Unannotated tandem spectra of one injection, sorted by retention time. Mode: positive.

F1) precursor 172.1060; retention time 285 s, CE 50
99.0899 (2),
109.0742 (10),
126.1008 (100),
137.0692 (3),
172.1061 (4)

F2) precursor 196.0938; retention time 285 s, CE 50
45.0445 (76),
49.0695 (75),
73.0834 (100),
143.1281 (85)

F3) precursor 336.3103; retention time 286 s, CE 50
53.7310 (89),
61.1414 (100),
62.2636 (97),
70.9251 (85),
80.8254 (76),
86.7164 (85),
94.6598 (78),
114.1169 (85),
262.4906 (90)

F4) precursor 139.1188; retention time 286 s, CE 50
46.0643 (6),
47.0531 (15),
92.1101 (100),
121.0398 (3),
139.1226 (10)

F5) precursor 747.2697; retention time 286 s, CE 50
380.1812 (7),
483.1263 (11),
497.1431 (38),
498.1487 (57),
557.1617 (74),
616.1765 (100)

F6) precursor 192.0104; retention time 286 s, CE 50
45.0335 (100),
46.4421 (39),
49.1521 (35),
60.0808 (64),
183.2507 (38)

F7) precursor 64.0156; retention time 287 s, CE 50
56.8744 (82),
58.4611 (100)

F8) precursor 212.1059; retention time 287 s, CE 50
58.0651 (76),
167.2125 (43),
168.0695 (100)

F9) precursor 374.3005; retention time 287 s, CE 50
147.0647 (82),
151.8363 (96),
186.1054 (100),
252.2902 (82)

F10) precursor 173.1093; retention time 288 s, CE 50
85.0746 (9),
110.0776 (20),
121.8987 (7),
126.1008 (61),
127.1049 (100),
156.9714 (7),
173.1087 (9)

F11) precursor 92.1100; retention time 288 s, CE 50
46.0643 (51),
47.0531 (100),
61.6134 (18),
72.4623 (20),
92.1103 (66)

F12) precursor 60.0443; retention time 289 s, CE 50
42.0337 (1),
43.0178 (36),
60.0443 (100)

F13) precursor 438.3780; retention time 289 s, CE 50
58.1904 (95),
82.5488 (84),
86.5159 (88),
88.3529 (97),
139.8335 (94),
166.5126 (100)

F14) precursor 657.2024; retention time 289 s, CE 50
72.4761 (100),
76.5074 (97),
86.0782 (79),
93.9252 (91),
127.7125 (86)

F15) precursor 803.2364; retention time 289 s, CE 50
122.1051 (30),
275.7940 (31),
326.2165 (29),
465.2761 (27),
498.1512 (31),
521.1415 (100),
594.1676 (60),
773.8989 (33)

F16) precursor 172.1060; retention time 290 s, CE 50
109.0742 (9),
113.0692 (3),
126.1007 (100),
137.0691 (2),
172.1063 (4)

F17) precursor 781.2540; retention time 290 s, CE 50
468.1093 (3),
471.1270 (3),
482.1209 (5),
483.1261 (11),
496.1349 (2),
497.1422 (33),
498.0568 (3),
498.1499 (55),
557.1628 (76),
557.2744 (2),
616.1754 (100),
657.2018 (3)

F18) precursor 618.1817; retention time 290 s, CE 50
87.0877 (8),
193.1688 (9),
414.8847 (9),
499.1483 (18),
500.1466 (33),
501.1401 (100),
560.1590 (49)

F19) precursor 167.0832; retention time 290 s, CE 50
94.0732 (2),
104.0575 (10),
108.0524 (2),
120.0806 (13),
121.0841 (100),
132.0525 (2)

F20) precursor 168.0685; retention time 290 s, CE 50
48.9057 (7),
105.0609 (8),
120.0808 (100),
121.0843 (21),
122.0880 (67),
123.0114 (7),
150.0554 (29),
168.0678 (31)

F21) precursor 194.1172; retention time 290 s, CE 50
45.9099 (34),
58.0649 (45),
107.0486 (33),
117.1324 (34),
135.0438 (100),
194.1187 (70)

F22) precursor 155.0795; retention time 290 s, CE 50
85.0746 (62),
106.0890 (72),
109.0745 (100),
127.0850 (72)

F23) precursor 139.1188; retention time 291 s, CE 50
46.0642 (5),
47.0531 (13),
92.1101 (100),
139.1210 (6)

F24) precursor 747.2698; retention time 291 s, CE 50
78.9601 (4),
94.8984 (4),
118.1160 (4),
468.1055 (5),
483.1258 (9),
497.1422 (32),
498.1493 (51),
557.1619 (67),
616.1757 (100)

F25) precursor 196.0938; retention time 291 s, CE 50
45.0447 (69),
65.0190 (48),
72.9931 (44),
152.0570 (100),
178.1247 (48)

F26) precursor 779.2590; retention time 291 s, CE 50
148.0531 (19),
313.9748 (17),
495.1458 (25),
496.1539 (39),
555.1701 (61),
614.1844 (100),
619.4023 (17)

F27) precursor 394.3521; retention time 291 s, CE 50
69.1155 (51),
113.5253 (52),
134.0971 (56),
147.0907 (46),
201.7126 (49),
394.3478 (100)

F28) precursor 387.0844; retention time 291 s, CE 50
51.0129 (66),
144.0197 (66),
175.9995 (84),
177.0082 (100),
223.0130 (95),
276.3462 (68)

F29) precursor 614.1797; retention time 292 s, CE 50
225.8952 (4),
466.1090 (6),
479.1190 (5),
480.1252 (10),
481.1322 (13),
494.1375 (5),
495.1448 (46),
496.1543 (72),
496.2414 (6),
555.1677 (81),
614.1804 (100)

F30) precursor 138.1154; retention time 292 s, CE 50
43.9512 (9),
91.1068 (100),
92.1104 (34),
99.0301 (10),
138.1147 (11)

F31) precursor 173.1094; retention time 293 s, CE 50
109.0751 (6),
110.0782 (9),
126.1007 (67),
127.1048 (100),
173.1089 (6)

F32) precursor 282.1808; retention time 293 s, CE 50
51.3564 (100),
58.0412 (69),
58.8861 (74),
79.0052 (66),
79.4090 (76),
87.4146 (74),
118.9429 (68)

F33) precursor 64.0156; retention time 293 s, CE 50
58.8119 (100)

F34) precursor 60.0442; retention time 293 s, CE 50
42.0338 (1),
43.0178 (36),
60.0443 (100)

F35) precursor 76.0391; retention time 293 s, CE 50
69.8886 (37),
76.0392 (100)

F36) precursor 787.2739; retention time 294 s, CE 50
117.9135 (7),
219.0657 (5),
229.7976 (4),
246.2120 (5),
483.1323 (11),
497.1403 (31),
498.1492 (53),
503.3205 (5),
557.1641 (71),
616.1750 (100)

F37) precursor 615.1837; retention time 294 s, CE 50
101.0539 (10),
153.0623 (12),
220.0166 (11),
255.0261 (12),
433.1776 (10),
482.1305 (20),
496.1493 (66),
497.1585 (86),
498.1476 (17),
553.4907 (12),
556.1692 (100),
557.1638 (28),
615.1835 (92)

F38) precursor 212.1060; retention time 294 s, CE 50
58.0652 (100),
94.9566 (38),
102.0042 (42),
168.0697 (93),
169.9741 (46)

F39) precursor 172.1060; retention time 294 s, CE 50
109.0742 (9),
113.0693 (2),
126.1008 (100),
137.0691 (2),
172.1062 (3)

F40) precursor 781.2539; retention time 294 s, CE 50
468.1042 (4),
482.1195 (5),
483.1262 (13),
496.1321 (2),
497.1422 (39),
498.1490 (59),
557.0522 (2),
557.1622 (76),
557.2761 (2),
616.1755 (100)

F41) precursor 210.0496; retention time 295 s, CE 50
77.4039 (90),
143.8977 (88),
144.3654 (100),
200.3286 (90),
210.0500 (84)

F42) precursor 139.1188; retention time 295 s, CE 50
46.0642 (4),
47.0532 (12),
92.1101 (100),
139.1193 (6)

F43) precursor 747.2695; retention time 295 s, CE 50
483.1268 (13),
497.1416 (34),
498.1505 (62),
557.1617 (78),
616.1761 (100)

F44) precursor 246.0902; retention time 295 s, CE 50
60.0809 (55),
82.0290 (100),
143.0298 (43),
169.0070 (39),
173.9347 (36),
187.0173 (85),
246.0921 (75)

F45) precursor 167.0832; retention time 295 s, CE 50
94.0729 (2),
103.0542 (2),
104.0574 (10),
108.0523 (2),
120.0807 (15),
121.0842 (100),
132.0524 (3)

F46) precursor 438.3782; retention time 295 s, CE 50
84.3681 (66),
85.3893 (70),
89.0598 (100),
92.5416 (68),
133.8066 (80),
167.4635 (62),
227.8884 (75)

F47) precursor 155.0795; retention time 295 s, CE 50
47.3835 (30),
109.0741 (100),
113.0699 (38)

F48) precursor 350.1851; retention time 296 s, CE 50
87.0195 (80),
87.9506 (81),
277.1871 (84),
302.0708 (100)

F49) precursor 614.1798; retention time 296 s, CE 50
109.0467 (4),
466.1060 (4),
479.2089 (4),
480.1263 (8),
481.1308 (14),
495.1457 (53),
496.1545 (75),
555.1688 (77),
614.1802 (100)

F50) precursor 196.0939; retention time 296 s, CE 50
46.3059 (46),
60.1261 (44),
87.1152 (46),
150.7695 (52),
152.0569 (100),
196.0966 (62)

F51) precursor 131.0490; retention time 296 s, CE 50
44.0495 (12),
86.0963 (100),
103.0542 (80)

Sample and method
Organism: Plasmodium falciparum in human red blood cells
MS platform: Thermo Orbitrap Exploris 240
Treatment: vehicle (DMSO)
Material: red blood cells
Strain: PfD7-GFP
Time: 8 h
Health: infected
Sample: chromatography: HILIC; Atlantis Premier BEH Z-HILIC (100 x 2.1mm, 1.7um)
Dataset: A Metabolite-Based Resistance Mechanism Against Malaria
